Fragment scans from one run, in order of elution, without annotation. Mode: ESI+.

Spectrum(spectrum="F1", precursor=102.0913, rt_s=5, mz=[60.0446, 102.0878, 60.0814, 58.0655, 74.0948], intensity=[100, 94, 14, 8, 6])

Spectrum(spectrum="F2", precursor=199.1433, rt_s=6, mz=[199.1463, 98.9764, 157.9733, 158.0125, 138.9702, 157.1004, 57.9380, 98.9634, 129.1045, 74.0984, 54.9912, 140.0019, 99.0140, 115.0493], intensity=[100, 68, 62, 46, 33, 28, 27, 12, 12, 12, 11, 11, 10, 6])

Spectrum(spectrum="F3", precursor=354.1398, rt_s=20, mz=[131.0283, 247.1069, 337.0994, 189.0667, 319.1047, 59.0490, 317.0414], intensity=[100, 33, 12, 11, 10, 7, 6])

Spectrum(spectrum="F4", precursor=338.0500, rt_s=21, mz=[177.0434, 179.0402, 207.0648, 71.0390, 303.1223, 232.0433, 285.0487, 88.0643, 338.0457, 321.1297, 336.0451, 105.0900, 230.0431, 159.0430], intensity=[100, 93, 25, 23, 20, 19, 19, 17, 14, 14, 7, 7, 6, 6])

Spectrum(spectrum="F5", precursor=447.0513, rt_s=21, mz=[327.1022, 96.9219, 387.1438, 387.0657, 123.0967, 288.0128, 447.0567, 429.7168, 387.0916, 320.8489, 272.7986, 212.8344, 429.1333, 364.8739], intensity=[100, 69, 59, 54, 33, 29, 27, 26, 25, 23, 21, 19, 18, 16])

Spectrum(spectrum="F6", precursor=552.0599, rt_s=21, mz=[292.8771, 112.8958, 294.8730, 114.8927, 136.9397, 276.8989, 548.7852, 268.8322, 218.9420, 270.8274, 316.9155, 540.8731, 278.8962, 456.8799], intensity=[100, 97, 73, 62, 53, 51, 36, 36, 35, 34, 32, 27, 27, 22])

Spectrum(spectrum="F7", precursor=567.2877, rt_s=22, mz=[485.0573, 292.8776, 403.0532, 112.8946, 468.9517, 114.8926, 270.8286, 468.7629, 136.9402, 138.9379, 294.8688, 387.0884, 484.9333, 477.2288], intensity=[100, 52, 50, 46, 32, 31, 30, 29, 29, 23, 23, 23, 22, 22])

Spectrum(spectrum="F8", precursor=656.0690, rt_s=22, mz=[557.8561, 294.8733, 292.8776, 475.8535, 474.8498, 136.9410, 295.8740, 112.8942, 114.8958, 218.9405, 459.8797, 300.9424, 318.9159, 556.8505], intensity=[100, 91, 73, 58, 50, 44, 39, 33, 32, 27, 26, 24, 21, 21])

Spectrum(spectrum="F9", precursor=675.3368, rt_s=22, mz=[577.2267, 292.8782, 112.8963, 316.9177, 294.8740, 278.8954, 511.1324, 136.9387, 270.8282, 495.1866, 576.9556, 114.8938, 511.1502, 580.8944], intensity=[100, 73, 61, 53, 50, 44, 41, 39, 39, 34, 26, 26, 26, 24])

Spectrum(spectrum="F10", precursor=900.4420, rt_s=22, mz=[802.6943, 704.7164, 292.8770, 294.8715, 900.4310, 622.7230, 524.7437, 720.6826, 865.4236, 472.8518, 332.8967, 450.8174, 234.9171, 554.8602], intensity=[100, 52, 47, 41, 30, 28, 27, 25, 24, 22, 21, 20, 19, 17])

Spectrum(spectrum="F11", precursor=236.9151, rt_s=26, mz=[138.9388, 136.9408, 236.9154, 176.8725], intensity=[100, 55, 38, 4])

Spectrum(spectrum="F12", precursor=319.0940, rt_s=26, mz=[319.0944, 138.9386, 220.9414, 136.9400, 236.9159, 218.9422, 94.9304, 274.9058, 220.9053, 234.9177, 176.8741, 160.8997], intensity=[100, 16, 9, 9, 5, 4, 3, 2, 1, 1, 1, 1])

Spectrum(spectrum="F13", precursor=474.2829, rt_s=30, mz=[88.0773, 88.1138, 387.1790, 59.0634, 415.2161, 105.0718, 119.0866, 472.7484, 70.0671, 267.1221, 60.0682], intensity=[100, 86, 28, 25, 11, 6, 6, 5, 5, 5, 4])

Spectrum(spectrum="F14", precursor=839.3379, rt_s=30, mz=[453.1661, 425.1353, 839.3389], intensity=[100, 56, 14])

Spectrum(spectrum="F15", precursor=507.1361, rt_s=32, mz=[425.1359, 507.1334, 409.1609], intensity=[100, 11, 8])

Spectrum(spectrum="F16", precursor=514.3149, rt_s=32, mz=[514.3154, 415.2132, 100.1139, 119.0870, 135.0818, 281.1395, 83.0880, 303.1248, 512.6818, 55.0578], intensity=[100, 52, 51, 34, 8, 7, 7, 3, 3, 2])

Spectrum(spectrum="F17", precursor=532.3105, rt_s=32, mz=[532.3141, 100.1127, 454.1566, 118.0878, 415.2119, 118.1253, 472.3060, 119.0873, 515.2358, 515.3512, 515.3736, 514.3664, 497.3396, 472.1281], intensity=[100, 17, 16, 15, 9, 5, 5, 5, 4, 4, 4, 3, 3, 3])

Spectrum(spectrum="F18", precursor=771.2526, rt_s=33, mz=[453.1687, 437.1957, 425.1324, 454.1784, 486.2831, 711.1234, 455.1643, 415.2147, 357.2259, 357.1876, 384.9784, 438.2014, 735.1039, 486.3079], intensity=[100, 53, 50, 22, 18, 14, 11, 10, 10, 7, 6, 5, 5, 4])

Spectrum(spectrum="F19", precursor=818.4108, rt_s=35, mz=[415.2105, 432.2373, 818.4042, 387.1791, 404.2054, 119.0859, 281.1383], intensity=[100, 50, 30, 29, 17, 11, 5])

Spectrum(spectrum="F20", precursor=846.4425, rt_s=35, mz=[415.2091, 432.2357, 846.4357, 119.0860, 281.1381, 135.0808], intensity=[100, 47, 17, 13, 12, 5])

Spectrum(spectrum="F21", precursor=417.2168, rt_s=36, mz=[417.2187, 119.0860, 120.0894, 121.0930, 135.0808, 136.0840], intensity=[100, 76, 52, 14, 6, 4])

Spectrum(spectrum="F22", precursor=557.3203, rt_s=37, mz=[143.1182, 497.1967, 143.1538, 437.1879, 229.0583, 363.1260, 84.0829, 453.1657], intensity=[100, 44, 42, 15, 11, 8, 7, 7])

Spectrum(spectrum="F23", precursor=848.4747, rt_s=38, mz=[416.2158, 415.2118, 417.2186, 433.2421, 434.2452, 432.2385, 119.0861, 120.0895, 281.1383, 282.1422, 135.0809], intensity=[100, 70, 67, 45, 32, 32, 16, 7, 6, 5, 4])

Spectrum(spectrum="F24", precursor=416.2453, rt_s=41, mz=[119.0859, 120.0893, 135.0809, 136.0839, 282.1426], intensity=[100, 65, 15, 9, 5])

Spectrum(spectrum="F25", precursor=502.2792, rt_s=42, mz=[502.2837, 415.2109, 88.0770, 88.1134, 119.0863, 135.0806, 281.1389], intensity=[100, 26, 23, 16, 12, 3, 2])

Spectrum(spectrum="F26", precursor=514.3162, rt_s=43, mz=[514.3138, 100.1134, 415.2109, 119.0862, 135.0807, 281.1379, 83.0877, 55.0576, 512.6776], intensity=[100, 74, 73, 46, 11, 10, 9, 3, 3])

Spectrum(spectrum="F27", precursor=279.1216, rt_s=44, mz=[98.9763, 158.9957, 201.0462, 159.0327, 149.0235, 219.0522, 219.0885, 219.0172, 173.0512, 133.0640, 205.0880, 129.0572], intensity=[100, 70, 58, 53, 49, 22, 13, 10, 8, 6, 5, 4])

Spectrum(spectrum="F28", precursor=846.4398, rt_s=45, mz=[415.2101, 432.2370, 846.4390, 119.0860, 281.1385, 135.0808], intensity=[100, 24, 11, 11, 10, 4])

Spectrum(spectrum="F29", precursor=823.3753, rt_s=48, mz=[437.1938, 823.3745, 409.1722, 455.1670, 453.1683, 454.1729], intensity=[100, 47, 29, 9, 6, 4])

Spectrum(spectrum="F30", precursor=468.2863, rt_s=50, mz=[468.2858, 100.1135, 184.0740, 451.1656, 395.0987, 433.3348, 83.0866, 415.3194, 331.1308, 466.7842, 387.3304, 451.3588, 283.1721], intensity=[100, 26, 9, 6, 3, 3, 2, 1, 1, 1, 1, 1, 1])

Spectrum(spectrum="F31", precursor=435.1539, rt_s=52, mz=[435.1564, 418.2186, 98.9854, 322.9164, 210.9490, 119.0868, 120.0902, 324.9139, 320.9181, 208.9532, 212.9489, 136.0853, 135.0765], intensity=[100, 17, 9, 6, 5, 5, 3, 3, 3, 3, 3, 2, 1])

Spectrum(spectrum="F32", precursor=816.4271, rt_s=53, mz=[415.2108, 251.1270, 385.2012, 816.4266, 432.2376, 402.2279, 119.0846, 133.0651, 281.1343], intensity=[100, 59, 46, 35, 28, 26, 13, 12, 8])

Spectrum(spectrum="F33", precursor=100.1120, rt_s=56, mz=[55.0579, 83.0875, 100.1140], intensity=[100, 78, 69])

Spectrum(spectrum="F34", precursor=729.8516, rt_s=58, mz=[712.8204, 729.8553, 172.9754, 394.9084, 282.9452, 392.9120, 284.9466], intensity=[100, 20, 11, 10, 7, 7, 4])

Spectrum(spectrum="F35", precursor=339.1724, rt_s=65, mz=[283.1071, 339.1690, 256.9627, 227.0489, 219.0169, 158.9992, 98.9760, 304.1230, 208.0593, 159.0346, 128.0614, 237.1432, 321.2099, 233.1544], intensity=[100, 100, 89, 78, 46, 46, 40, 38, 20, 17, 15, 15, 14, 12])

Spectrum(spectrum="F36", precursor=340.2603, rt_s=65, mz=[74.0979, 340.2601], intensity=[100, 62])

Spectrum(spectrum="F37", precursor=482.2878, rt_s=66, mz=[184.0730, 447.3480, 100.1134, 465.3587, 429.3344, 401.3383, 411.3328, 465.3828, 387.3214, 83.0868, 279.2387, 331.2691, 249.1124, 133.0895], intensity=[100, 78, 60, 48, 27, 25, 12, 11, 10, 9, 7, 7, 7, 7])

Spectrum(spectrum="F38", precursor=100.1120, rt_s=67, mz=[55.0580, 83.0877, 100.1142], intensity=[100, 72, 63])

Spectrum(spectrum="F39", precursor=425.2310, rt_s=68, mz=[365.1388, 425.2251, 291.1584, 133.0632, 196.9510, 136.9306, 253.0145, 309.0827, 187.1126, 159.1137, 249.0559, 275.1590, 366.1318, 119.0850], intensity=[100, 57, 56, 49, 30, 30, 29, 25, 25, 22, 14, 11, 9, 7])

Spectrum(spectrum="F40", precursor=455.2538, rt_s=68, mz=[455.2503, 59.0624, 401.3435, 119.0862, 391.3536, 395.3604], intensity=[100, 37, 3, 3, 2, 2])

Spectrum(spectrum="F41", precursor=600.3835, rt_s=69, mz=[600.3884, 415.2116, 542.3212, 415.2527, 100.1137, 427.2062, 119.0863, 483.2487, 281.1473, 583.4426, 133.0898, 565.4384, 479.1920, 135.0805], intensity=[100, 19, 7, 6, 5, 5, 4, 3, 3, 3, 3, 2, 2, 2])

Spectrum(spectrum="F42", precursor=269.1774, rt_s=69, mz=[98.9848, 100.9890, 269.1739, 213.1140, 157.0495, 252.1429, 80.9752, 82.9782, 212.1081, 156.0474, 99.9858, 177.1659, 252.1584], intensity=[100, 100, 65, 26, 16, 11, 10, 10, 9, 8, 6, 5, 4])

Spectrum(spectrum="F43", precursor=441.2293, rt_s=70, mz=[441.2231, 424.3411, 119.0844, 59.0628, 405.3417, 387.3193, 377.3430, 100.1131, 380.9694, 101.1173, 120.0907, 59.0744, 423.3368, 387.3401], intensity=[100, 38, 32, 20, 17, 13, 13, 10, 10, 8, 6, 4, 3, 3])

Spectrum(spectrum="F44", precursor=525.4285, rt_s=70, mz=[490.3687, 59.0621, 489.3738, 111.0931, 516.8310, 466.2369, 465.3292, 426.3288, 482.2375, 211.1119, 465.2835, 447.3335, 482.2220, 112.1176], intensity=[100, 81, 56, 46, 46, 43, 43, 41, 22, 22, 22, 21, 11, 11])

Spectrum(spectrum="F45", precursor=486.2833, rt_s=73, mz=[486.2884, 415.3620, 469.3680, 100.1133, 433.3754, 469.2610, 451.3780, 433.3434, 387.2062, 405.3683, 129.0574, 88.1151, 405.3775, 83.0884], intensity=[100, 24, 22, 15, 15, 13, 11, 10, 7, 5, 4, 4, 4, 3])

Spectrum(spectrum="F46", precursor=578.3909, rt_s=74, mz=[520.3386, 184.0726, 578.3918, 502.3273], intensity=[100, 16, 12, 7])

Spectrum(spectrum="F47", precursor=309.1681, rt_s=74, mz=[133.0641, 249.1127, 231.1019, 159.1155, 131.0905, 184.0744, 105.0702, 201.0866, 292.2474, 226.1229, 159.0870, 240.0995, 208.0793, 172.0862], intensity=[100, 64, 57, 12, 11, 10, 9, 8, 8, 8, 7, 7, 7, 6])

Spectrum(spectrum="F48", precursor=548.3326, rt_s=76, mz=[548.3335, 184.0724, 505.2322, 449.1799, 531.1868, 475.1268, 487.2175], intensity=[100, 43, 10, 5, 4, 4, 2])

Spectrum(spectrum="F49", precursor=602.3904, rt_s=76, mz=[544.3398, 184.0727, 602.3922, 526.3267], intensity=[100, 11, 10, 6])

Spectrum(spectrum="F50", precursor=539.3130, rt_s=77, mz=[539.3094, 455.1856, 502.3297, 104.1074, 504.4092, 509.7717, 319.1918, 521.4168, 337.2777, 502.2512, 521.4308, 184.0737, 520.3514, 192.9593], intensity=[100, 10, 9, 7, 5, 3, 3, 3, 3, 2, 2, 2, 1, 1])

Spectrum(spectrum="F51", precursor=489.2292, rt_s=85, mz=[489.2275, 59.0635, 105.0707, 472.2854, 335.1759], intensity=[100, 29, 2, 2, 2])

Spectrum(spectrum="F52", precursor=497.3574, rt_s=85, mz=[184.0731, 185.0761, 479.3332, 124.9996], intensity=[100, 30, 9, 4])

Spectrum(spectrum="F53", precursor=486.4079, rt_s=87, mz=[469.3862, 433.3657, 415.3539, 291.2310, 451.3777, 367.3559, 397.3444, 405.3687, 486.4064], intensity=[100, 50, 43, 10, 8, 8, 6, 5, 5])

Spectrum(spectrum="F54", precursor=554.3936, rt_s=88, mz=[496.3397, 184.0733, 554.3919, 478.3282], intensity=[100, 24, 14, 6])

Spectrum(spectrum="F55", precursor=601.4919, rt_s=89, mz=[416.2579, 415.2521, 133.0862, 584.4424, 177.1115, 89.0610, 134.0887, 519.3217, 372.2295, 221.1380, 178.1154, 222.1445, 371.2272, 599.5535], intensity=[100, 73, 32, 19, 17, 12, 8, 7, 5, 5, 5, 5, 4, 4])

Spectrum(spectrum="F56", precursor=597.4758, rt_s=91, mz=[498.3454, 496.3391, 597.4725, 497.3442, 184.0730, 535.2908, 104.1077, 478.3291, 59.0633, 537.2869, 480.3436], intensity=[100, 77, 61, 48, 17, 13, 7, 6, 5, 4, 4])

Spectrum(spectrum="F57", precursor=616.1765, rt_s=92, mz=[616.1729, 557.1644, 513.1871, 534.2962, 518.3234, 475.2163, 614.2159, 498.1436, 262.0846, 500.2429, 571.2799, 459.2486, 203.0078, 262.0716], intensity=[100, 10, 4, 4, 3, 2, 1, 1, 1, 1, 1, 1, 1, 1])

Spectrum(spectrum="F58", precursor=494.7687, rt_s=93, mz=[435.1672, 477.2265, 229.0038, 431.1962, 184.0772, 177.1237], intensity=[100, 70, 19, 13, 13, 9])

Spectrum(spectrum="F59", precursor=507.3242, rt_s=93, mz=[507.3248, 496.3386, 459.2462, 478.3271, 184.0746, 313.2727, 490.2289, 104.1071, 462.2911, 462.1895], intensity=[100, 72, 41, 27, 20, 7, 6, 5, 5, 4])

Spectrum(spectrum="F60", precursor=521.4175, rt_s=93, mz=[184.0717, 521.4202, 503.3313, 503.4014, 185.0755, 462.2589, 104.1071, 504.2467, 391.3617, 485.3961, 461.2502, 461.2789, 465.1817, 105.1108], intensity=[100, 99, 44, 26, 25, 21, 20, 14, 12, 8, 8, 7, 7, 6])

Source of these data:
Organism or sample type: Homo sapiens
Treatment: rest
Method: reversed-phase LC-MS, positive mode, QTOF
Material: plasma
Clinical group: scleroderma, low risk of PAH
Dataset: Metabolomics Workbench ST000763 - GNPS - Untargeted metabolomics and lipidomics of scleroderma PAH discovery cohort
